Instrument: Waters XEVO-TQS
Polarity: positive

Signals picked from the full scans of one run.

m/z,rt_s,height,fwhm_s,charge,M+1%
149.504,453,3.2e6,5,-,-
120.621,453,3.0e6,18,-,-
227.758,453,3.0e6,8,-,-
189.336,454,6.0e6,104,-,-
696.949,454,4.9e6,6,-,-
183.701,454,4.1e6,26,-,-
181.523,454,3.8e6,7,-,-
188.952,455,5.8e6,84,-,-
55.745,455,4.4e6,188,-,-
182.868,455,4.0e6,31,-,-
158.469,455,3.5e6,10,-,-
165.898,455,3.5e6,10,-,-
606.038,455,2.8e6,9,-,-
181.587,456,5.2e6,32,-,-
144.445,456,4.8e6,143,-,-
272.967,456,4.4e6,13,-,-
133.622,456,3.8e6,11,-,-
182.804,456,3.7e6,32,-,-
133.814,456,3.7e6,45,-,-
167.051,457,4.8e6,13,-,-
182.676,457,4.7e6,28,-,-
200.222,457,4.6e6,9,-,-
160.967,457,3.7e6,19,-,-
140.474,457,3.6e6,14,-,-
148.735,457,3.0e6,8,-,-
157.381,457,2.8e6,8,-,-
188.760,458,5.4e6,50,-,-
189.464,458,5.1e6,59,-,-
121.902,458,4.5e6,14,-,-
182.996,458,4.4e6,36,-,-
278.602,458,4.2e6,36,-,-
183.637,458,4.0e6,18,-,-
115.690,458,3.9e6,5,-,-
182.548,459,7.6e6,50,-,-
189.272,459,6.2e6,84,-,-
217.192,459,4.9e6,10,-,-
217.128,459,4.7e6,9,-,-
134.134,459,4.4e6,20,-,-
227.822,459,3.7e6,12,-,-
199.262,459,3.5e6,6,-,-
